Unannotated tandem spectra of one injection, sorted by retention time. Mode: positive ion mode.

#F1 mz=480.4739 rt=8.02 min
1. 463.3993[100]
2. 464.4027[24]
3. 239.1483[20]
4. 177.1120[11]
5. 313.3084[10]
6. 133.0856[9]
7. 465.3966[7]
8. 466.4248[6]
9. 357.3331[5]
10. 269.2867[5]

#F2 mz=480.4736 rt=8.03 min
1. 463.3997[100]
2. 464.4022[30]
3. 239.1485[21]
4. 133.0855[17]
5. 177.1121[7]
6. 465.4033[6]
7. 240.1528[5]
8. 313.3109[4]
9. 221.1358[4]

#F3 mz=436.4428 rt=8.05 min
1. 419.3747[100]
2. 195.1221[38]
3. 420.3771[34]
4. 177.1136[13]
5. 133.0856[9]
6. 196.1255[6]
7. 313.3122[4]

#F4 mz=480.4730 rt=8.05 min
1. 463.4003[100]
2. 239.1491[33]
3. 464.4024[25]
4. 133.0848[23]
5. 313.3088[16]
6. 375.3382[13]
7. 177.1114[12]
8. 465.4056[11]
9. 195.1248[9]
10. 141.1651[8]
11. 466.3863[7]
12. 141.1115[7]
13. 125.1326[7]
14. 205.0772[6]
15. 241.1540[6]
16. 285.2763[6]
17. 427.3325[6]
18. 445.3683[6]

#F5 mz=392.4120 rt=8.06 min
1. 375.3450[100]
2. 151.0958[86]
3. 133.0856[41]
4. 376.3503[22]
5. 152.1001[15]
6. 313.3071[13]
7. 193.1331[8]
8. 134.0886[7]
9. 145.1038[6]
10. 183.2148[6]
11. 227.0586[6]
12. 169.1944[6]
13. 125.1348[6]
14. 372.3283[5]
15. 117.0734[5]
16. 121.1001[5]
17. 151.1198[5]
18. 226.2535[5]

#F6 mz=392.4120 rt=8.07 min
1. 151.0965[100]
2. 375.3457[63]
3. 376.3545[26]
4. 133.0854[21]
5. 142.1694[6]
6. 377.3594[5]
7. 225.2604[5]
8. 169.1989[4]
9. 152.1008[4]
10. 155.1793[4]
11. 147.1140[4]
12. 313.3165[4]

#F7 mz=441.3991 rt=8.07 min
1. 421.3744[100]
2. 203.1910[94]
3. 310.1731[84]
4. 369.3228[84]
5. 183.0991[77]
6. 422.3821[77]
7. 336.7312[71]
8. 357.3026[71]
9. 173.1025[68]
10. 438.3765[68]
11. 183.1422[64]
12. 274.9416[64]
13. 422.4148[64]
14. 325.9756[61]
15. 439.3666[42]

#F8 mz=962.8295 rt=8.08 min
1. 945.7105[100]
2. 173.1565[91]
3. 289.2379[60]
4. 115.1110[55]
5. 959.6304[46]
6. 337.1023[45]
7. 947.7070[41]
8. 948.6070[34]
9. 174.1553[30]
10. 107.0781[29]
11. 959.6982[28]
12. 960.6691[28]
13. 420.3170[27]
14. 483.3974[27]
15. 946.6882[27]
16. 189.1476[26]
17. 651.4772[26]
18. 776.5925[26]

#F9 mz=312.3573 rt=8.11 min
1. 149.0618[100]
2. 105.0322[37]
3. 137.0577[23]
4. 163.0283[23]
5. 183.1044[23]
6. 294.1729[22]
7. 310.3166[22]
8. 233.2265[21]
9. 143.1073[20]
10. 177.1595[20]
11. 310.1367[20]
12. 266.9890[19]
13. 135.0795[18]
14. 155.1126[18]

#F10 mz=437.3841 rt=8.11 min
1. 213.1258[100]
2. 421.3569[47]
3. 173.1346[40]
4. 135.0726[37]
5. 213.1673[37]
6. 215.1399[37]
7. 197.1407[35]
8. 209.1343[35]
9. 211.2702[35]
10. 145.1001[34]
11. 226.1787[34]
12. 265.1599[34]
13. 291.2035[34]
14. 391.3753[34]
15. 134.0900[32]
16. 149.0956[32]
17. 175.1303[32]
18. 221.7898[32]

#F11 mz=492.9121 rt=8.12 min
1. 484.3496[100]
2. 481.8715[93]
3. 173.1515[65]
4. 484.8497[57]
5. 482.3780[43]
6. 214.1547[35]
7. 490.3790[32]
8. 231.1891[32]
9. 117.0927[29]
10. 298.7426[23]
11. 239.1509[21]
12. 449.4009[19]
13. 491.3863[19]
14. 233.1710[15]
15. 330.2390[15]
16. 371.2442[15]
17. 455.3708[15]
18. 477.4166[15]

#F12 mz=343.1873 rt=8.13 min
1. 163.0755[100]
2. 105.0332[44]
3. 164.0780[16]
4. 106.0358[12]
5. 245.1497[6]
6. 311.1821[6]
7. 163.1044[5]
8. 260.8811[5]
9. 301.1082[5]
10. 145.1025[5]
11. 251.0905[5]

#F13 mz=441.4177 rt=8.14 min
1. 149.0965[100]
2. 133.1026[47]
3. 119.0842[41]
4. 107.0851[33]
5. 109.1003[26]
6. 123.1171[26]
7. 203.1413[25]
8. 187.1472[24]
9. 173.1316[23]
10. 123.0782[22]
11. 189.1650[22]
12. 121.0607[21]
13. 121.1025[21]
14. 135.1179[20]
15. 425.3749[20]
16. 111.0772[18]
17. 193.1607[18]
18. 209.1774[18]

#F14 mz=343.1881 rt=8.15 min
1. 163.0753[100]
2. 105.0342[46]
3. 164.0778[17]
4. 106.0417[11]
5. 285.0949[6]
6. 135.0471[6]
7. 165.0858[6]
8. 301.9161[5]
9. 309.1898[5]
10. 140.0062[5]
11. 303.2302[5]
12. 341.1637[5]
13. 341.3767[5]

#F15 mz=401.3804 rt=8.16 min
1. 291.2711[100]
2. 399.3041[91]
3. 157.1012[77]
4. 250.0204[71]
5. 105.0675[66]
6. 107.0873[66]
7. 173.0997[66]
8. 95.0898[63]
9. 145.0761[60]
10. 265.1500[60]
11. 317.7963[60]
12. 123.0793[57]
13. 175.1092[57]
14. 183.1124[57]
15. 189.1310[57]
16. 125.1391[54]
17. 194.1123[54]
18. 384.3372[49]

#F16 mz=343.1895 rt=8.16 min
1. 163.0746[100]
2. 105.0333[50]
3. 164.0791[17]
4. 106.0334[12]
5. 203.9567[7]
6. 321.6820[6]
7. 341.3839[6]
8. 163.0002[6]
9. 209.2003[5]
10. 233.1929[5]

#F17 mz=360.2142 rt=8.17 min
1. 163.0759[100]
2. 105.0339[32]
3. 164.0789[12]
4. 106.0376[5]

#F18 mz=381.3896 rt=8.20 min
1. 133.1014[100]
2. 159.1174[95]
3. 145.1000[83]
4. 139.1489[78]
5. 121.1001[68]
6. 255.2102[65]
7. 261.2595[63]
8. 125.1335[60]
9. 213.1671[57]
10. 275.2736[56]
11. 173.1351[54]
12. 107.0858[53]
13. 188.1481[53]
14. 95.0848[52]
15. 149.1297[51]
16. 219.2096[51]
17. 241.2017[47]
18. 186.1328[43]

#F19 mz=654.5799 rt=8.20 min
1. 337.1039[100]
2. 338.1100[58]
3. 311.2998[28]
4. 651.4520[16]
5. 637.4813[15]
6. 339.1103[14]
7. 652.4579[13]
8. 157.0924[10]
9. 467.3806[10]
10. 325.2976[10]
11. 637.5495[10]
12. 260.2394[9]
13. 337.2066[9]
14. 652.3098[9]
15. 397.3966[9]
16. 607.4487[9]
17. 652.5231[9]
18. 134.0878[8]

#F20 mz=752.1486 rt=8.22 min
1. 365.1356[100]
2. 115.1099[77]
3. 750.4806[74]
4. 749.4871[58]
5. 337.1118[52]
6. 748.5330[50]
7. 117.0885[39]
8. 297.2842[37]
9. 407.2900[37]
10. 452.2379[37]
11. 407.3226[35]
12. 481.3931[35]
13. 741.7869[35]
14. 173.1526[34]
15. 232.2044[34]
16. 469.2392[34]
17. 648.1524[34]
18. 184.8871[32]

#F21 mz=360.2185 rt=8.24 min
1. 163.0755[100]
2. 105.0337[28]
3. 164.0789[14]
4. 106.0362[4]

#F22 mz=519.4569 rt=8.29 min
1. 510.8920[100]
2. 511.3933[39]
3. 513.3684[37]
4. 512.3915[25]
5. 173.1531[24]
6. 243.1767[19]
7. 513.8674[17]
8. 511.8923[14]
9. 269.7224[14]
10. 174.1578[13]
11. 117.0891[12]
12. 231.1965[11]
13. 115.1114[10]
14. 365.1391[10]
15. 487.0888[8]
16. 514.3745[8]
17. 447.3042[8]
18. 214.1525[7]

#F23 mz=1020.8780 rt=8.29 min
1. 115.1121[100]
2. 289.2350[82]
3. 117.0925[73]
4. 1018.6439[60]
5. 216.1762[53]
6. 400.0958[51]
7. 507.3748[51]
8. 1003.7594[51]
9. 173.1180[49]
10. 259.0537[47]
11. 485.4053[47]
12. 899.6304[47]
13. 1012.8334[47]
14. 115.0769[44]
15. 159.1422[44]
16. 173.1544[44]
17. 285.1771[44]
18. 307.2473[44]

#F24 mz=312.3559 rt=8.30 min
1. 149.0581[100]
2. 105.0331[81]
3. 260.1717[23]
4. 275.1952[23]
5. 193.1246[20]
6. 297.1844[20]
7. 259.1657[19]
8. 139.9919[18]
9. 158.9642[18]
10. 197.0121[17]
11. 289.1880[17]
12. 97.8805[16]
13. 166.0809[16]
14. 167.1382[16]
15. 186.1597[16]

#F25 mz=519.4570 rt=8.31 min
1. 510.8915[100]
2. 513.3673[75]
3. 511.3958[71]
4. 173.1552[68]
5. 511.8946[41]
6. 269.7222[36]
7. 513.8697[35]
8. 231.1976[27]
9. 214.1513[25]
10. 298.7433[23]
11. 115.1130[21]
12. 514.3834[20]
13. 174.1613[18]
14. 243.1761[17]
15. 301.2175[17]
16. 270.7048[15]
17. 272.1912[15]
18. 117.0911[14]

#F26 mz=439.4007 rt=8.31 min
1. 133.0998[100]
2. 121.0984[78]
3. 109.1008[75]
4. 175.1075[73]
5. 189.1638[67]
6. 149.0950[62]
7. 105.0684[60]
8. 241.1967[60]
9. 110.1027[53]
10. 145.1048[53]
11. 164.0757[49]
12. 329.2861[49]
13. 275.2041[47]
14. 91.0545[45]
15. 111.1148[45]
16. 117.0733[45]
17. 135.0792[45]
18. 150.1071[45]

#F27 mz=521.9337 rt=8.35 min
1. 519.4078[100]
2. 510.8935[97]
3. 511.3960[67]
4. 519.8997[61]
5. 513.3696[51]
6. 520.4062[46]
7. 173.1528[44]
8. 115.1133[39]
9. 511.8954[39]
10. 514.3705[32]
11. 301.2156[28]
12. 513.8744[27]
13. 269.7176[24]
14. 117.0903[24]
15. 185.1293[22]
16. 514.8825[21]
17. 231.1953[21]
18. 232.1952[21]

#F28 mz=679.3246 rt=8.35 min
1. 365.1359[100]
2. 337.1053[33]
3. 366.1386[29]
4. 338.1088[9]

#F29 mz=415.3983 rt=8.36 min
1. 123.0816[100]
2. 329.2249[72]
3. 235.0761[69]
4. 145.1043[67]
5. 385.2908[67]
6. 142.0816[64]
7. 169.1027[64]
8. 239.0679[61]
9. 255.2091[61]
10. 299.1003[61]
11. 313.2444[61]
12. 368.3452[58]
13. 401.2263[58]
14. 97.0659[56]
15. 249.0501[56]
16. 379.3268[56]
17. 131.0865[53]
18. 301.2946[53]

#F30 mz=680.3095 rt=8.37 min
1. 365.1357[100]
2. 337.1055[39]
3. 366.1388[23]
4. 338.1064[12]
5. 367.1418[5]

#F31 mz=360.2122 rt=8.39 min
1. 163.0747[100]
2. 105.0331[38]
3. 164.0787[12]

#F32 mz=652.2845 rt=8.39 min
1. 337.1055[100]
2. 338.1068[39]
3. 339.1088[10]
4. 335.8759[4]

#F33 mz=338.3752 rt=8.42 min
1. 321.3165[100]
2. 303.3036[38]
3. 322.3168[24]
4. 139.1121[18]
5. 254.2471[18]
6. 304.3063[17]
7. 113.1338[15]
8. 150.1472[13]
9. 237.2197[13]
10. 283.2739[13]
11. 199.8606[12]
12. 128.1057[11]
13. 282.2875[11]
14. 336.8297[10]
15. 109.1025[10]
16. 125.1014[10]
17. 296.2928[10]
18. 107.0854[10]

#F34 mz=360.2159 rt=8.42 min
1. 163.0755[100]
2. 105.0339[31]
3. 164.0791[10]

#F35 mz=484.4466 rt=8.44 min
1. 211.1332[100]
2. 193.1204[35]
3. 194.1215[16]
4. 212.1386[16]
5. 99.0439[14]
6. 141.1113[14]
7. 133.0997[11]
8. 175.1136[9]
9. 195.1249[9]
10. 129.0593[9]
11. 136.1144[9]
12. 365.1396[9]
13. 121.1023[8]
14. 97.0680[8]
15. 315.2499[8]
16. 113.0578[8]
17. 159.1123[8]
18. 432.3449[8]

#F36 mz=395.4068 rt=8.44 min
1. 145.1023[100]
2. 105.0702[93]
3. 213.1688[75]
4. 133.1019[53]
5. 261.2546[51]
6. 129.0685[47]
7. 289.2889[47]
8. 247.2431[46]
9. 195.1176[43]
10. 275.2731[43]
11. 298.2621[38]
12. 327.3088[38]
13. 241.1978[37]
14. 255.2146[36]
15. 297.2658[36]
16. 146.1030[34]
17. 128.0625[32]
18. 160.1234[32]

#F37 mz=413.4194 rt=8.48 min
1. 395.3674[100]
2. 396.3704[37]
3. 215.1821[24]
4. 157.1019[24]
5. 159.1168[23]
6. 255.2160[19]
7. 109.1015[18]
8. 247.2445[18]
9. 147.1195[17]
10. 297.2497[17]
11. 177.1287[16]
12. 105.0735[14]
13. 261.2557[14]
14. 156.0921[12]
15. 97.0091[12]
16. 131.0842[12]
17. 145.1057[12]
18. 165.1650[12]

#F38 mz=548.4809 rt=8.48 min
1. 539.9119[100]
2. 540.4131[83]
3. 542.8919[54]
4. 173.1527[47]
5. 542.3920[46]
6. 115.1115[29]
7. 269.7205[28]
8. 231.1938[25]
9. 540.9228[23]
10. 415.3303[23]
11. 117.0917[19]
12. 272.1970[19]
13. 243.1801[18]
14. 233.1739[17]
15. 270.2213[16]
16. 277.2185[16]
17. 289.2372[16]
18. 337.0990[15]

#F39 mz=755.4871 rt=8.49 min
1. 365.1371[100]
2. 366.1392[42]
3. 752.0869[26]
4. 233.1826[21]
5. 413.2664[20]
6. 231.1947[13]
7. 367.1420[13]
8. 752.0547[13]
9. 173.1573[13]
10. 298.7427[12]
11. 747.5320[11]
12. 272.1923[11]
13. 535.3735[11]
14. 110.1028[10]
15. 192.1561[10]
16. 367.2699[10]
17. 391.2571[10]
18. 289.1848[9]

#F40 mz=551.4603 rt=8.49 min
1. 548.9303[100]
2. 548.4267[76]
3. 539.9124[67]
4. 542.3911[57]
5. 540.4119[37]
6. 173.1528[29]
7. 549.4250[23]
8. 115.1107[21]
9. 542.8899[20]
10. 540.9149[17]
11. 301.2173[11]
12. 117.0919[11]
13. 295.2220[11]
14. 359.2645[10]
15. 277.2152[10]
16. 369.2644[10]
17. 291.2144[10]
18. 541.4240[9]

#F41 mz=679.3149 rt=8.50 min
1. 365.1364[100]
2. 337.1053[74]
3. 366.1387[33]
4. 338.1060[16]
5. 367.1322[7]
6. 339.1106[4]

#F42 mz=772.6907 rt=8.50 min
1. 365.1389[100]
2. 163.0713[66]
3. 177.1118[55]
4. 398.2250[53]
5. 706.8800[53]
6. 151.1148[51]
7. 223.9713[51]
8. 366.1361[51]
9. 494.3604[51]
10. 267.1676[49]
11. 251.1692[47]
12. 392.9500[47]
13. 579.2833[47]
14. 159.1397[45]
15. 243.1769[45]
16. 354.2199[45]
17. 381.2660[45]
18. 432.3486[45]

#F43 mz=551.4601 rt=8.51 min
1. 548.9285[100]
2. 540.4150[89]
3. 539.9104[76]
4. 548.4240[74]
5. 542.3909[71]
6. 542.8885[46]
7. 549.4298[45]
8. 173.1542[40]
9. 115.1105[32]
10. 540.9146[23]
11. 543.3919[23]
12. 231.1956[22]
13. 117.0901[20]
14. 269.7189[20]
15. 214.1564[20]
16. 185.1347[19]
17. 243.1766[19]
18. 549.9270[18]

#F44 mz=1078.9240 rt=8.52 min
1. 1061.7965[100]
2. 231.2175[73]
3. 619.3589[73]
4. 248.1031[70]
5. 319.1089[70]
6. 173.1514[61]
7. 184.1199[61]
8. 382.3145[61]
9. 440.8853[61]
10. 353.2922[58]
11. 411.1147[58]
12. 557.8839[58]
13. 669.4304[58]
14. 892.6487[58]

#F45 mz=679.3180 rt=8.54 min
1. 365.1358[100]
2. 337.1035[58]
3. 366.1386[29]
4. 338.1071[13]
5. 367.1395[4]

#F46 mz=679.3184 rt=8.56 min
1. 365.1361[100]
2. 337.1060[57]
3. 366.1385[27]
4. 338.1065[18]
5. 367.1487[6]

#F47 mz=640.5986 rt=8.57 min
1. 623.5078[100]
2. 624.5086[85]
3. 337.1041[47]
4. 341.3315[45]
5. 483.8474[42]
6. 637.4827[41]
7. 343.0353[39]
8. 309.2862[38]
9. 282.9571[36]
10. 563.3969[36]
11. 591.5159[36]
12. 272.2021[35]
13. 371.2231[35]
14. 388.7757[35]
15. 116.9508[33]
16. 225.1512[33]
17. 327.1970[33]
18. 327.7439[33]

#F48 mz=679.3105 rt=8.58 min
1. 365.1353[100]
2. 337.1053[42]
3. 366.1388[27]
4. 338.1061[17]
5. 367.1396[5]
6. 339.1145[4]

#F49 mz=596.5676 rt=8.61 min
1. 579.4828[100]
2. 580.4857[44]
3. 327.2053[42]
4. 133.0854[23]
5. 337.0968[16]
6. 577.4401[14]
7. 341.3365[14]
8. 582.4963[14]
9. 221.1350[13]
10. 177.1164[13]
11. 134.0854[13]
12. 123.9403[12]
13. 183.1023[12]
14. 149.1345[11]
15. 205.1028[11]
16. 594.4365[11]
17. 189.1667[10]
18. 313.2690[10]

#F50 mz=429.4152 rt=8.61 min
1. 411.3599[100]
2. 117.0669[43]
3. 157.1036[40]
4. 169.1001[40]
5. 159.1198[38]
6. 161.9512[38]
7. 171.0785[37]
8. 303.2719[37]
9. 95.0881[35]
10. 117.0863[34]
11. 133.1111[34]
12. 215.1487[34]
13. 239.2248[34]
14. 427.3362[34]
15. 171.1357[32]
16. 105.0709[31]
17. 108.0907[31]
18. 135.0818[31]

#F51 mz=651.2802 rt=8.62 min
1. 337.1052[100]
2. 338.1094[22]
3. 339.1087[11]
4. 272.1891[4]

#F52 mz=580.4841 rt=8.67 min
1. 577.9501[100]
2. 577.4484[95]
3. 578.4504[46]
4. 578.9549[42]
5. 568.9348[40]
6. 569.4337[40]
7. 571.4071[38]
8. 173.1530[35]
9. 231.1967[25]
10. 569.9388[21]
11. 293.2062[20]
12. 115.1134[17]
13. 272.1981[17]
14. 117.0891[15]
15. 572.9176[15]
16. 175.1317[14]
17. 571.9117[14]
18. 330.2426[12]

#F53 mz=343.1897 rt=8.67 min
1. 163.0756[100]
2. 105.0328[35]
3. 340.3571[26]
4. 341.3605[16]
5. 164.0789[14]
6. 106.0384[10]
7. 105.0612[7]
8. 327.2007[7]
9. 121.1044[6]
10. 135.0402[6]
11. 223.1331[6]
12. 252.9274[5]
13. 165.0777[5]
14. 265.1372[5]
15. 309.2073[5]
16. 205.0287[5]
17. 310.2115[5]
18. 326.1945[5]

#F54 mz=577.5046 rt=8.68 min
1. 569.4353[100]
2. 568.9313[92]
3. 571.4064[29]
4. 231.1965[27]
5. 569.9362[23]
6. 571.9139[21]
7. 214.1563[17]
8. 173.1550[17]
9. 272.1976[16]
10. 117.0902[14]
11. 337.1052[13]
12. 233.1713[13]
13. 570.4383[13]
14. 243.1725[12]
15. 570.9233[11]
16. 356.7841[9]
17. 269.7167[9]
18. 261.1085[9]

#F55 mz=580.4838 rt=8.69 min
1. 577.9496[100]
2. 577.4456[99]
3. 578.4503[75]
4. 173.1539[58]
5. 571.4103[57]
6. 568.9349[54]
7. 569.4321[46]
8. 115.1112[39]
9. 569.9449[35]
10. 578.9547[31]
11. 571.9188[30]
12. 231.1968[23]
13. 175.1330[18]
14. 298.7378[18]
15. 117.0921[17]
16. 241.1989[15]
17. 311.2233[15]
18. 233.1776[14]

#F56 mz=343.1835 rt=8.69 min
1. 163.0749[100]
2. 105.0334[73]
3. 340.3560[73]
4. 341.3602[56]
5. 164.0783[16]
6. 107.9646[6]
7. 307.2701[6]
8. 103.9981[6]
9. 145.9564[6]
10. 125.0925[5]
11. 162.9090[5]
12. 88.0201[5]
13. 228.0903[5]
14. 327.1974[4]
15. 341.2698[4]

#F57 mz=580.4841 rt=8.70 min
1. 577.9497[100]
2. 577.4481[89]
3. 578.4512[45]
4. 569.4349[43]
5. 568.9337[43]
6. 173.1533[38]
7. 569.9363[31]
8. 571.4127[30]
9. 571.9138[29]
10. 231.1959[17]
11. 115.1107[15]
12. 578.9504[15]
13. 272.1964[13]
14. 117.0913[13]
15. 243.1763[12]
16. 298.7391[12]
17. 233.1740[11]
18. 570.4420[11]

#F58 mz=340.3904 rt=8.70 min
1. 338.1063[100]
2. 163.0759[68]
3. 105.0322[33]
4. 337.1035[11]
5. 145.0570[9]
6. 338.3345[8]
7. 129.0503[7]

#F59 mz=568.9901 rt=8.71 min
1. 115.1118[100]
2. 173.1548[82]
3. 298.7393[79]
4. 233.1788[73]
5. 327.7632[68]
6. 231.1946[63]
7. 269.7196[60]
8. 243.1745[58]
9. 270.2204[52]
10. 241.1994[51]
11. 290.2327[50]
12. 289.2456[47]
13. 175.1375[44]
14. 214.1495[44]
15. 311.2190[43]
16. 463.3505[40]
17. 185.1333[39]
18. 445.3162[36]

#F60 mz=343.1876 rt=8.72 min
1. 163.0753[100]
2. 105.0336[28]
3. 164.0787[12]

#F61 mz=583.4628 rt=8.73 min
1. 580.4265[100]
2. 580.9287[98]
3. 579.9246[67]
4. 571.4057[24]
5. 581.9272[23]
6. 214.1541[22]
7. 572.4084[18]
8. 581.4251[17]
9. 571.9105[15]
10. 231.1988[15]
11. 289.2422[13]
12. 115.1101[12]
13. 430.2841[9]
14. 174.1566[8]
15. 581.2886[8]
16. 572.9127[7]
17. 243.1767[7]
18. 244.1608[7]

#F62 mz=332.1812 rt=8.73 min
1. 149.0598[100]
2. 105.0333[26]
3. 150.0636[14]
4. 151.0651[8]
5. 106.0432[4]

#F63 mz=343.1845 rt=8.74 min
1. 163.0750[100]
2. 105.0328[25]
3. 164.0766[13]
4. 106.0357[6]
5. 289.1713[5]
6. 163.0511[4]

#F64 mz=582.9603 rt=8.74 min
1. 580.4254[100]
2. 579.9240[95]
3. 580.9294[70]
4. 581.4287[16]
5. 571.4135[15]
6. 115.1125[14]
7. 117.0903[11]
8. 571.9106[10]
9. 572.4164[10]
10. 243.1702[9]
11. 173.1552[8]
12. 330.2343[8]
13. 231.1952[7]
14. 272.2004[7]
15. 369.2605[7]
16. 301.7203[6]
17. 561.3978[5]
18. 214.1524[5]

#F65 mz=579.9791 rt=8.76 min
1. 577.4502[100]
2. 577.9473[82]
3. 568.9344[57]
4. 569.4350[55]
5. 173.1546[36]
6. 571.9105[27]
7. 231.1956[24]
8. 571.4104[21]
9. 578.4489[21]
10. 298.7369[12]
11. 569.9398[12]
12. 117.0922[11]
13. 115.1110[11]
14. 175.1315[11]
15. 214.1543[11]
16. 270.2217[11]
17. 289.2353[10]
18. 272.1941[10]

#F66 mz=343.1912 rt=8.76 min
1. 163.0757[100]
2. 105.0329[32]
3. 164.0797[24]
4. 138.8956[7]
5. 107.0369[6]
6. 269.1960[6]
7. 106.0376[6]
8. 261.0224[6]
9. 131.0864[5]
10. 311.1295[5]
11. 325.2794[5]
12. 123.9455[5]
13. 133.9657[5]
14. 280.2979[5]
15. 292.1949[5]
16. 162.8379[5]
17. 192.9507[5]

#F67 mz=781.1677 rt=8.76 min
1. 365.1355[100]
2. 115.1099[25]
3. 175.1348[21]
4. 366.1349[19]
5. 337.1052[19]
6. 173.1571[15]
7. 513.9481[14]
8. 203.1711[12]
9. 283.2612[11]
10. 577.4425[11]
11. 347.2734[10]
12. 176.1421[10]
13. 233.1808[10]
14. 371.2470[10]
15. 404.2586[10]
16. 538.4186[10]
17. 732.6904[10]
18. 777.6229[10]

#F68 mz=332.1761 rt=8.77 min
1. 149.0592[100]
2. 105.0341[21]
3. 150.0627[17]
4. 106.0376[10]
5. 330.2043[5]
6. 99.1157[5]
7. 249.0500[4]
8. 265.9633[4]

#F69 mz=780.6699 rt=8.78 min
1. 365.1365[100]
2. 337.1071[46]
3. 173.1531[32]
4. 366.1409[31]
5. 233.1763[22]
6. 117.0882[20]
7. 283.2603[16]
8. 241.2030[15]
9. 775.7724[15]
10. 757.7483[14]
11. 269.7738[14]
12. 561.3856[13]
13. 133.0698[13]
14. 214.1524[13]
15. 649.4943[13]
16. 734.4568[12]
17. 231.1859[12]
18. 455.3338[12]

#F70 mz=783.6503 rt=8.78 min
1. 365.1355[100]
2. 781.5921[73]
3. 781.0924[63]
4. 780.5903[53]
5. 782.0840[32]
6. 337.1061[29]
7. 173.1516[28]
8. 366.1365[25]
9. 371.2457[11]
10. 471.3018[9]
11. 482.3531[9]
12. 438.8135[9]
13. 781.8813[9]
14. 115.0728[8]
15. 308.2431[8]
16. 389.2424[8]
17. 463.2632[8]
18. 493.3930[8]

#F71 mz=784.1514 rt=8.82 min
1. 365.1344[100]
2. 781.0923[77]
3. 781.5989[43]
4. 780.5912[35]
5. 782.0909[28]
6. 366.1391[25]
7. 115.1108[23]
8. 173.1526[19]
9. 782.5955[15]
10. 311.2195[14]
11. 471.3061[14]
12. 117.0937[9]
13. 338.1096[9]
14. 215.1429[9]
15. 337.1005[8]
16. 472.3155[8]
17. 780.2534[8]
18. 135.1142[7]

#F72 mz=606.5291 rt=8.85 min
1. 597.9525[100]
2. 366.1411[63]
3. 261.1128[57]
4. 173.1537[54]
5. 337.1015[53]
6. 598.4583[52]
7. 598.9589[33]
8. 600.4283[29]
9. 365.1429[27]
10. 175.1345[24]
11. 298.7462[24]
12. 531.6035[24]
13. 336.7712[23]
14. 603.4365[23]
15. 604.5419[23]
16. 115.1135[22]
17. 117.0914[22]
18. 133.0812[22]

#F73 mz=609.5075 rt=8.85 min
1. 606.4669[100]
2. 606.9691[73]
3. 173.1513[56]
4. 423.3640[54]
5. 607.4733[50]
6. 600.9364[28]
7. 598.4551[25]
8. 607.9654[21]
9. 109.1023[19]
10. 597.9560[18]
11. 424.3653[17]
12. 233.1786[16]
13. 205.1938[14]
14. 425.3659[14]
15. 232.1983[13]
16. 414.8196[13]
17. 600.4456[13]
18. 174.1614[12]

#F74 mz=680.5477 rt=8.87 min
1. 365.1364[100]
2. 337.1064[40]
3. 366.1395[27]
4. 663.4542[25]
5. 338.1070[9]
6. 664.4588[9]
7. 439.2042[7]
8. 383.1438[7]
9. 495.2665[7]
10. 327.0798[6]
11. 384.1466[5]

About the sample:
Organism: Homo sapiens
Acquired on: maXis
Material: skin swab
Data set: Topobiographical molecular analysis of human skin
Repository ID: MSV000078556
